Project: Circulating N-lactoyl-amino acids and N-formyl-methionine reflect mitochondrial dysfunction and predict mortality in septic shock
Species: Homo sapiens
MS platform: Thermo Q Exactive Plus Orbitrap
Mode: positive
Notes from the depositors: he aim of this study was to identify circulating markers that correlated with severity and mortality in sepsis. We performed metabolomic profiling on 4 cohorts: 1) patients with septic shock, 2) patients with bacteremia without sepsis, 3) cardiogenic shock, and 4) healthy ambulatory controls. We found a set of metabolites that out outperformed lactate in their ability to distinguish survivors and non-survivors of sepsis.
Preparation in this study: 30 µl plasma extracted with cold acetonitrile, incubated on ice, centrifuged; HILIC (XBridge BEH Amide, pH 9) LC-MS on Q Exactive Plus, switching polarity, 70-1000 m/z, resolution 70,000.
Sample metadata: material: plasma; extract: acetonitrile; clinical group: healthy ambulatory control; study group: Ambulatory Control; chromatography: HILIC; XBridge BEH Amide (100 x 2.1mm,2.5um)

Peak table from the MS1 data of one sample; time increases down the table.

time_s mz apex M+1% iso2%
236 112.896 6.3e4 - -
236 194.102 5.5e4 - -
236 285.115 5.4e4 - -
236 254.824 5.3e4 - -
236 314.779 5.2e4 - -
236 270.134 5.1e4 - -
236 246.847 5.1e4 - -
236 201.051 5.0e4 - -
236 97.065 4.9e4 - -
236 240.097 4.7e4 - -
236 197.092 4.7e4 - -
236 189.087 4.5e4 - -
236 347.135 4.5e4 - -
236 582.196 4.2e4 - -
236 226.107 4.2e4 - -
236 140.903 4.2e4 - -
236 119.085 4.1e4 - -
236 250.988 3.9e4 - -
236 258.818 3.8e4 - -
236 718.021 3.5e4 - -
236 149.071 3.2e4 - -
236 120.066 3.2e4 - -
236 200.859 3.1e4 - -
236 138.091 3.1e4 - -
236 544.310 3.1e4 - -
236 152.057 3.0e4 - -
236 272.794 3.0e4 - -
236 716.024 3.0e4 - -
236 154.086 3.0e4 - -
238 217.082 1.8e5 - -
238 128.933 1.7e5 - -
238 275.106 1.6e5 - -
238 174.998 1.2e5 - -
238 183.069 1.2e5 - -
238 246.097 1.1e5 - -
238 162.112 1.0e5 - -
238 287.100 9.0e4 - -
238 236.998 9.0e4 - -
238 343.005 6.3e4 - -
238 224.074 5.7e4 - -
238 130.930 5.5e4 - -
238 290.160 5.5e4 - -
238 416.145 5.5e4 - -
238 244.850 5.5e4 - -
238 345.002 5.4e4 - -
238 186.891 4.8e4 - -
238 300.180 4.6e4 - -
238 208.118 4.5e4 - -
238 287.160 4.3e4 - -
238 294.957 4.0e4 - -
238 217.068 4.0e4 - -
238 341.008 3.4e4 - -
238 163.054 3.2e4 - -
238 188.888 3.0e4 - -
239 195.113 1.1e5 - -
239 197.056 9.1e4 - -
239 176.038 8.7e4 - -
239 158.027 7.1e4 - -
239 239.064 7.0e4 - -
239 154.050 5.8e4 - -
239 216.077 3.8e4 - -
239 200.085 3.4e4 - -
239 313.100 3.1e4 - -
240 160.133 2.6e5 - -
240 603.291 1.8e5 35 -
240 75.055 1.7e5 - -
240 73.076 1.2e5 - -
241 244.154 6.3e5 13 -
241 307.019 1.8e5 - -
241 104.992 1.4e5 - -
241 181.097 1.3e5 - -
241 212.103 9.6e4 - -
241 634.285 8.7e4 - -
241 409.148 4.3e4 - -
241 333.155 3.7e4 - -
241 392.287 3.5e4 - -
241 213.160 3.1e4 - -
243 265.035 2.5e5 - -
243 158.084 1.5e5 - -
243 355.004 1.5e5 - -
243 264.123 1.2e5 - -
243 115.054 1.1e5 - -
243 117.114 9.5e4 - -
243 533.091 7.6e4 - -
243 380.255 7.3e4 - -
243 467.152 6.6e4 - -
243 234.876 5.9e4 - -
243 109.076 3.1e4 - -
244 157.076 5.1e5 - -
244 175.086 3.7e5 - -
244 218.092 2.6e5 - -
244 219.076 2.4e5 - -
244 338.150 2.3e5 - -
244 201.066 1.6e5 - -
244 346.155 1.2e5 - -
244 173.071 1.1e5 - -
244 581.076 1.1e5 - -
244 360.132 7.8e4 - -
244 228.076 7.5e4 - -
244 357.001 6.0e4 - -
